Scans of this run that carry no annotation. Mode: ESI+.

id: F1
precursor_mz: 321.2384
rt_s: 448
peak_mz: [99.0973, 111.0245, 143.0857, 146.9854, 231.2139, 234.0261, 238.9260, 241.1987, 274.1028, 276.1396, 277.2184, 278.2172, 281.2263, 289.7779, 305.2487, 319.1099, 319.2218, 321.2396]
i: [26, 38, 48, 40, 48, 53, 42, 38, 22, 42, 20, 43, 47, 27, 50, 42, 55, 1000]

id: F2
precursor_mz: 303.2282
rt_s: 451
peak_mz: [111.1147, 117.0666, 123.0855, 131.9596, 163.1541, 219.2113, 228.1237, 237.2201, 238.2221, 243.2524, 261.2386, 263.1303, 265.2136, 269.2250, 285.2143, 290.8326, 299.7174, 303.2263]
i: [91, 86, 120, 91, 86, 187, 117, 122, 91, 84, 89, 144, 139, 204, 98, 120, 110, 1000]

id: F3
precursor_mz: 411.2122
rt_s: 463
peak_mz: [122.1071, 125.1009, 142.9377, 167.8085, 203.0128, 243.0725, 322.1535, 327.1705, 328.1828, 350.1724, 363.2454, 365.2776, 371.2050, 399.3868, 406.6545, 408.7764, 409.3359, 411.2161]
i: [59, 69, 65, 68, 66, 61, 52, 78, 53, 59, 59, 59, 51, 66, 59, 63, 58, 1000]

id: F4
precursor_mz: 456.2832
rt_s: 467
peak_mz: [97.8845, 268.2657, 271.1616, 277.1824, 319.7430, 320.8686, 339.3155, 351.3015, 409.3195, 437.2790, 438.2201, 447.2403, 453.9577, 454.1994, 454.3002, 456.2870]
i: [20, 108, 142, 88, 135, 142, 142, 61, 101, 37, 108, 88, 196, 95, 132, 1000]

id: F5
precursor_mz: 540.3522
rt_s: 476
peak_mz: [199.1238, 210.1063, 232.1301, 243.1500, 245.1496, 265.2524, 283.2627, 285.1349, 315.1722, 324.3863, 325.2328, 417.2295, 444.8907, 521.2963, 529.3517, 537.2712, 538.3775, 540.3512]
i: [72, 50, 65, 54, 49, 52, 57, 54, 76, 52, 61, 60, 56, 52, 66, 62, 92, 1000]

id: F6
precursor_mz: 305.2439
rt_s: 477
peak_mz: [97.1024, 145.8174, 167.1090, 185.9744, 196.7801, 247.2419, 248.2130, 265.2654, 303.1937, 303.2907]
i: [1000, 610, 729, 780, 661, 627, 220, 610, 509, 831]

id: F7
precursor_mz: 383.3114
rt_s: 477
peak_mz: [114.9893, 149.0071, 156.0215, 184.8768, 201.0156, 239.0522, 253.1919, 269.7412, 273.9019, 300.1931, 317.2674, 323.2367, 344.2534, 359.1978, 380.3056, 380.3910, 381.2939, 383.3138]
i: [45, 46, 50, 36, 97, 45, 54, 42, 42, 46, 46, 42, 40, 39, 39, 46, 132, 1000]

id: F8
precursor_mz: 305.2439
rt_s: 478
peak_mz: [123.0413, 173.1223, 263.1271, 263.7408, 266.1283, 303.1590, 305.2437]
i: [152, 138, 188, 192, 161, 179, 1000]

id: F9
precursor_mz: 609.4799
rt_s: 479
peak_mz: [187.8438, 205.9126, 245.7451, 259.9727, 283.2693, 314.8083, 327.1065, 327.2282, 328.2278, 329.2472, 343.2276, 400.2701, 409.2310, 526.6721, 533.3709, 607.3842, 607.4139, 607.5198]
i: [48, 46, 62, 74, 60, 46, 53, 1000, 166, 116, 45, 59, 53, 48, 46, 62, 66, 52]

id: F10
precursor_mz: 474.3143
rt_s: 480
peak_mz: [122.0258, 209.1095, 210.1123, 221.1321, 232.1364, 332.0703, 344.1946, 385.2511, 417.2339, 438.3664, 442.3424, 462.2177, 471.3205, 471.3749, 472.3062, 472.3494, 472.4467, 474.3160]
i: [40, 50, 41, 40, 31, 38, 46, 43, 33, 33, 51, 37, 33, 58, 62, 33, 35, 1000]

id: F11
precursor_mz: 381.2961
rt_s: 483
peak_mz: [140.9915, 179.0940, 206.0386, 228.9996, 248.1819, 296.3163, 315.2229, 316.2259, 324.0248, 337.6609, 339.1474, 341.1736, 378.3022, 379.1969, 379.2550, 379.2861, 379.3140, 381.2990]
i: [273, 179, 108, 188, 166, 206, 386, 238, 161, 94, 144, 184, 130, 112, 139, 184, 152, 1000]

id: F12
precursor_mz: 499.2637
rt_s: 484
peak_mz: [77.0362, 142.9377, 226.9474, 242.0994, 285.1823, 381.2738, 382.2794, 395.2889, 419.3001, 423.2936, 424.2845, 439.3204, 444.3332, 466.3066, 496.3333, 496.8349, 497.3588, 499.2681]
i: [55, 140, 105, 66, 56, 490, 81, 73, 89, 62, 79, 224, 68, 65, 156, 56, 345, 1000]

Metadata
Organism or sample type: Homo sapiens
Acquired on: maXis
Preparation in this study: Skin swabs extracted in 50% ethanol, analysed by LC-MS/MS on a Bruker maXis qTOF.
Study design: Skin swab samples were collected from 17 facial spots of one volunteer every day for 10 days to map the skin surface chemistry over time. Beauty products used by the subject were also analysed to relate skin molecules to product exposure.
This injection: time: day 1; material: facial skin swab
Dataset: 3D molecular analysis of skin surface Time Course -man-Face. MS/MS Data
